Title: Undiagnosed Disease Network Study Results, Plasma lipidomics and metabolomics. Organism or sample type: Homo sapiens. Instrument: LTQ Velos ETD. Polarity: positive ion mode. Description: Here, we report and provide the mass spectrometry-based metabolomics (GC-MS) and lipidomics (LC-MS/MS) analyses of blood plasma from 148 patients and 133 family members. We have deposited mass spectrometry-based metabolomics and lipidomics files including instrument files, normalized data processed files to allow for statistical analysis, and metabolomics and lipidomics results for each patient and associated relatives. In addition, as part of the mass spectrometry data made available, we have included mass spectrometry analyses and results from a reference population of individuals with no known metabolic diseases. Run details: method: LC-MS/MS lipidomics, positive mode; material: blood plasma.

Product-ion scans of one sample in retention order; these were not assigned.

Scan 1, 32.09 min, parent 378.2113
mz 95.0856 intensity 50
mz 97.0641 intensity 53
mz 99.0436 intensity 100
mz 111.9904 intensity 34
mz 115.0749 intensity 63
mz 125.0112 intensity 45
mz 133.9835 intensity 46
mz 167.0311 intensity 40
mz 179.9945 intensity 38
mz 193.0484 intensity 39
mz 360.2538 intensity 70

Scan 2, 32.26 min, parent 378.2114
mz 97.0797 intensity 9
mz 99.1027 intensity 15
mz 101.1205 intensity 8
mz 113.0344 intensity 15
mz 115.1090 intensity 13
mz 141.0709 intensity 7
mz 157.0770 intensity 11
mz 231.1475 intensity 9
mz 248.1711 intensity 15
mz 265.2674 intensity 7
mz 290.2442 intensity 5
mz 293.1881 intensity 6
mz 300.1829 intensity 5
mz 304.1476 intensity 6
mz 314.9561 intensity 6
mz 316.2723 intensity 8
mz 318.1595 intensity 35
mz 319.2274 intensity 23
mz 320.2009 intensity 19
mz 321.1939 intensity 6
mz 327.3851 intensity 5
mz 332.2906 intensity 10
mz 334.1360 intensity 13
mz 337.2061 intensity 6
mz 342.2913 intensity 14
mz 343.2071 intensity 18
mz 360.2119 intensity 100
mz 361.2008 intensity 67

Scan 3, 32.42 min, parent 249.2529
mz 118.0855 intensity 31
mz 132.0997 intensity 100
mz 231.1236 intensity 10

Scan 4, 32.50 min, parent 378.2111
mz 99.1341 intensity 13
mz 111.1322 intensity 10
mz 115.1311 intensity 10
mz 123.0988 intensity 15
mz 133.1256 intensity 6
mz 141.1828 intensity 11
mz 142.1093 intensity 9
mz 153.1270 intensity 6
mz 155.0988 intensity 8
mz 157.1637 intensity 8
mz 171.1807 intensity 7
mz 192.2009 intensity 7
mz 195.2042 intensity 9
mz 248.1548 intensity 22
mz 262.2216 intensity 6
mz 290.2284 intensity 14
mz 293.1527 intensity 13
mz 316.2558 intensity 7
mz 318.2308 intensity 40
mz 319.3452 intensity 25
mz 320.3041 intensity 8
mz 332.4045 intensity 7
mz 334.2347 intensity 11
mz 336.1881 intensity 12
mz 342.2606 intensity 15
mz 343.1665 intensity 14
mz 360.2582 intensity 100
mz 361.2714 intensity 60

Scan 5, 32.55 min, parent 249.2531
mz 118.1145 intensity 30
mz 132.1060 intensity 100
mz 231.2341 intensity 13

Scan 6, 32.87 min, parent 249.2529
mz 118.1263 intensity 28
mz 132.1567 intensity 100
mz 231.1293 intensity 9

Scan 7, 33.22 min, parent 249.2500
mz 118.1162 intensity 30
mz 132.1336 intensity 100
mz 231.1277 intensity 12

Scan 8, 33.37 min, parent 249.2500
mz 118.0952 intensity 30
mz 132.1091 intensity 100
mz 231.1234 intensity 12

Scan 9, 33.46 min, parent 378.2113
mz 85.0968 intensity 8
mz 95.1200 intensity 6
mz 97.0644 intensity 11
mz 99.0651 intensity 13
mz 115.1242 intensity 17
mz 123.0582 intensity 6
mz 141.0865 intensity 6
mz 157.1806 intensity 6
mz 195.1717 intensity 7
mz 196.1326 intensity 6
mz 206.2052 intensity 5
mz 248.1562 intensity 11
mz 263.1636 intensity 8
mz 290.2444 intensity 11
mz 291.1497 intensity 5
mz 293.0998 intensity 6
mz 306.2716 intensity 6
mz 318.2092 intensity 20
mz 319.2007 intensity 26
mz 320.2091 intensity 11
mz 334.2556 intensity 9
mz 335.1161 intensity 9
mz 336.3227 intensity 7
mz 337.2385 intensity 6
mz 342.3624 intensity 17
mz 343.2373 intensity 11
mz 360.2565 intensity 100
mz 361.2102 intensity 54

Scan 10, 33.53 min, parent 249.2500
mz 118.1164 intensity 28
mz 132.1038 intensity 100
mz 231.1857 intensity 11

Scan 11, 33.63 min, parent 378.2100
mz 99.1196 intensity 24
mz 101.0838 intensity 8
mz 111.1442 intensity 14
mz 113.1194 intensity 11
mz 115.1338 intensity 17
mz 123.1374 intensity 13
mz 137.1140 intensity 6
mz 141.1613 intensity 7
mz 157.1321 intensity 13
mz 247.2878 intensity 6
mz 277.0852 intensity 6
mz 290.2068 intensity 11
mz 291.3212 intensity 7
mz 293.1192 intensity 12
mz 303.2222 intensity 8
mz 306.1371 intensity 9
mz 315.2560 intensity 7
mz 316.2925 intensity 7
mz 318.1779 intensity 42
mz 319.1788 intensity 32
mz 320.1856 intensity 18
mz 334.3929 intensity 12
mz 336.3430 intensity 9
mz 342.4083 intensity 9
mz 343.3698 intensity 15
mz 359.6862 intensity 10
mz 360.3095 intensity 100
mz 361.1981 intensity 55

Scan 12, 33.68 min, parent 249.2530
mz 118.1207 intensity 29
mz 132.1180 intensity 100
mz 231.1756 intensity 10

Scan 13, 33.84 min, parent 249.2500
mz 118.1191 intensity 28
mz 132.1244 intensity 100
mz 231.1375 intensity 13

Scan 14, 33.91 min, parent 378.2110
mz 90.8966 intensity 45
mz 95.0844 intensity 53
mz 99.0437 intensity 100
mz 109.1000 intensity 53
mz 111.9116 intensity 48
mz 115.0744 intensity 78
mz 117.9405 intensity 41
mz 123.0797 intensity 72
mz 127.0403 intensity 51
mz 133.8748 intensity 47
mz 178.8028 intensity 46
mz 189.0447 intensity 64
mz 223.7795 intensity 49
mz 246.1293 intensity 44
mz 257.7103 intensity 58
mz 318.2117 intensity 99
mz 360.1903 intensity 70
mz 360.2483 intensity 74
mz 360.2896 intensity 94

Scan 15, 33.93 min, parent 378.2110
mz 97.1046 intensity 14
mz 99.0764 intensity 20
mz 101.0453 intensity 14
mz 109.1168 intensity 5
mz 113.0471 intensity 16
mz 115.1039 intensity 20
mz 123.0629 intensity 8
mz 141.0869 intensity 11
mz 191.1236 intensity 5
mz 195.1307 intensity 6
mz 248.0289 intensity 18
mz 278.2065 intensity 7
mz 290.1927 intensity 7
mz 293.1514 intensity 16
mz 294.0934 intensity 5
mz 315.1706 intensity 8
mz 316.2024 intensity 7
mz 317.1021 intensity 10
mz 318.0855 intensity 38
mz 319.2148 intensity 19
mz 320.1781 intensity 15
mz 334.2409 intensity 12
mz 336.0956 intensity 7
mz 337.1234 intensity 8
mz 342.2407 intensity 13
mz 343.0789 intensity 14
mz 360.1880 intensity 100
mz 361.2593 intensity 46

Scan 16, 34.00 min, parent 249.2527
mz 118.1354 intensity 28
mz 132.1093 intensity 100
mz 231.1052 intensity 11
